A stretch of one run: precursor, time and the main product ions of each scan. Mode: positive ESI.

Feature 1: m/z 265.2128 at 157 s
116.9711	28
131.0811	24
181.9523	23
186.0298	25
198.1549	30
205.1637	27
206.1774	29
207.1637	53
215.1711	25
222.0278	25
235.1730	93
244.1814	100
257.0795	27
261.9831	26

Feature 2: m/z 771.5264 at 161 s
130.1125	38
136.0448	30
158.1182	31
338.3976	37
422.2535	33
438.2815	41
479.2907	43
573.4183	83
595.3948	100
596.3917	49
596.4977	33
613.3897	78
647.0057	32
671.8798	33

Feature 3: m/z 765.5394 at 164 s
200.1994	16
398.2913	17
416.2982	26
417.3017	17
434.3112	74
435.3118	19
462.3030	22
528.3450	33
530.3621	24
546.3639	100
547.3644	28
592.3977	21
607.4163	37
704.4578	30

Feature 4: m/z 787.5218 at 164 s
395.2120	18
438.2868	27
550.3363	22
614.3865	100
615.3913	44
643.3748	19
674.6115	20
690.1710	20
710.4536	21
711.4438	23
726.4384	35
769.4864	40
770.4814	30
784.9244	18

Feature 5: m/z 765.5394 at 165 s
416.2990	40
417.3024	20
434.3143	90
435.3134	18
462.3042	16
528.3506	45
546.3615	100
547.3652	56
592.4004	20
607.4182	36
609.4373	18
688.4637	18
704.4536	53
705.4601	30

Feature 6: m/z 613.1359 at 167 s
134.0619	3
208.0258	5
255.9929	3
296.0716	17
297.0714	3
318.0517	100
319.0539	20
320.0493	12
321.0539	4
352.0284	4
463.0769	6

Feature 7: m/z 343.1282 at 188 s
144.0872	19
163.0825	21
198.9513	19
229.9017	20
240.2332	100
242.2438	20
247.0702	24
278.1221	18
281.1929	18
283.0542	21
323.2014	20
327.2521	22
339.9404	20
341.2167	27

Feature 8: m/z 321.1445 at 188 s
135.0767	19
159.0432	27
167.0802	10
195.0643	12
196.1829	9
205.1300	10
207.0644	100
208.0656	13
223.1260	10
275.1272	32
288.9250	10
303.1223	45
304.1248	10
319.1338	16

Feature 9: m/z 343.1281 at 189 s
129.0686	18
160.9756	26
180.0681	19
200.8275	24
225.0440	22
229.0445	26
232.8979	26
240.2316	100
241.2436	23
266.0595	22
306.2026	20
323.0407	19
327.2162	22
341.2072	19

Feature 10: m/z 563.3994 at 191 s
168.0900	6
206.8574	8
290.0861	7
292.1311	100
293.1342	24
294.1343	7
295.2047	6
295.2320	7
320.0368	6
373.1739	8
505.0717	7
541.1219	8
542.0155	8
561.1672	9

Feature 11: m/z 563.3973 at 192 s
292.1297	100
293.1332	22
294.1342	4
519.6074	3
561.3615	3

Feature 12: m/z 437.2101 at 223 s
151.0127	67
264.8179	59
290.0385	67
295.2011	64
310.1664	61
310.7939	70
332.6654	59
337.9953	61
347.4272	67
354.9582	74
363.1991	61
374.8552	59
376.8145	75
396.1614	100

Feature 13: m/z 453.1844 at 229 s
158.1158	51
170.0584	60
262.2601	49
311.2617	100
344.0610	61
345.1689	52
345.2355	51
376.8532	47
392.2353	55
395.0773	55
400.0317	58
418.8462	53
420.0115	48
421.4275	58

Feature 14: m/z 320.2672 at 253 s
145.0631	43
184.0488	44
201.8125	47
208.9442	52
237.0023	44
243.2449	42
252.9936	55
262.9403	44
268.7107	54
279.8999	56
288.0058	43
296.1111	44
303.2920	56
318.2424	100

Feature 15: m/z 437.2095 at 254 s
117.0744	72
141.9648	56
145.9486	58
191.0285	53
248.8274	61
250.2952	73
279.2178	53
303.1152	100
315.1474	63
342.8219	54
374.9590	63
392.4281	73
397.4016	58
414.1483	58

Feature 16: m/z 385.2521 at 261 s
211.1516	17
224.1549	31
225.1624	22
255.1728	16
265.1930	19
267.1736	55
268.1826	15
281.1880	15
282.1970	17
283.2042	19
307.2033	13
308.2038	18
325.2150	100
326.2177	36

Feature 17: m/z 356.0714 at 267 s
141.9506	95
155.0414	93
213.0783	88
220.9352	90
233.8490	92
241.0686	100
265.1321	88
275.8738	92
299.3173	100
305.8648	88
315.1900	86
317.1604	90
337.9551	100
354.1791	80

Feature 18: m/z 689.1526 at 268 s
356.0582	100
357.0590	27
358.0547	43
359.0577	13
360.0528	9

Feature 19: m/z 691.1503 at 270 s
356.0585	100
357.0604	21
358.0550	79
359.0567	11
360.0522	10

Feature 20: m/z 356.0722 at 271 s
125.1301	62
160.9729	99
188.2369	62
235.1620	71
278.0456	68
282.7863	78
296.9332	75
300.0714	72
302.9179	67
305.9065	63
306.9129	83
319.8694	87
338.9102	64
342.1078	100

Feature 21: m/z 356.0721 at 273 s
108.1231	86
185.8910	86
199.7687	86
205.1043	91
213.1451	86
227.0989	95
252.7659	94
273.8849	94
276.9190	94
296.7997	100
318.2171	81
322.6723	95
333.1193	91
338.4088	84

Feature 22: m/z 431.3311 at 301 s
147.0806	33
149.0972	36
169.0999	39
177.1283	39
195.1422	34
291.2258	34
367.3629	37
368.2914	54
377.2814	80
395.2965	100
396.3024	57
398.3425	37
413.3041	65
429.1791	33

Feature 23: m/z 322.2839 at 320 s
110.0514	100
155.0711	64
161.0083	56
214.9586	69
247.8965	70
287.0715	69
290.0251	82
298.0933	68
301.3723	64
302.1672	73
303.7462	55
319.0269	55
320.0404	65
320.2487	68

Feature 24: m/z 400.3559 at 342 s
199.0717	100
299.1594	62
318.2208	55
320.2576	56
325.8968	61
327.3530	53
337.1255	69
339.2269	63
341.2661	60
342.0234	59
342.2884	53
376.0620	54
396.7717	56
398.2354	53

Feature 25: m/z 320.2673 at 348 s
170.9364	51
208.9515	55
219.9280	49
248.8684	58
254.9022	51
264.9539	56
271.9096	59
275.2727	51
276.2605	51
279.2313	54
283.2583	66
288.8911	51
297.1459	56
318.2352	100

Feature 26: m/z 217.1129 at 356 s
144.9411	73
158.1835	98
159.0906	76
159.9626	86
168.9293	75
170.8118	100
172.1065	68
197.1233	92
206.9722	94
211.8925	67
213.9827	84
215.1250	75
215.2213	75

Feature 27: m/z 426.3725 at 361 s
107.0954	67
178.1138	61
186.1465	78
210.1034	55
259.1795	69
276.8263	83
290.9644	76
325.8838	72
357.1883	74
381.2534	72
381.9762	64
384.1978	64
407.3346	60
424.3446	100

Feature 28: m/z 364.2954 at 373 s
165.1138	68
177.7981	82
183.0679	60
189.8647	65
202.9816	67
204.0848	100
206.0915	57
210.0921	74
250.0784	60
257.1377	62
288.8677	57
300.8063	70
303.1471	60
307.2864	60

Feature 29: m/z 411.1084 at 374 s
129.0506	84
149.1313	68
168.0538	68
183.0383	80
261.2690	69
267.0991	75
279.2715	72
299.0767	68
307.1364	69
339.2184	73
344.1572	80
370.8374	83
387.1263	68
395.3031	100

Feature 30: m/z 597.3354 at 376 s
248.9094	13
291.1424	20
317.1216	13
367.3172	15
426.5113	15
456.7088	13
477.7490	15
483.8256	14
492.0257	15
507.9375	13
509.2611	13
529.2480	14
595.0838	14
595.3790	100

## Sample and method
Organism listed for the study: Homo sapiens
Mass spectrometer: maXis
Preparation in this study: Samples extracted with ethyl acetate or methanol; analysed by LC-MS/MS on a maXis qTOF instrument.
This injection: extract: ethyl acetate; clinical group: cystic fibrosis
Dataset: Lung cysticFibrosis tandemMS
Repository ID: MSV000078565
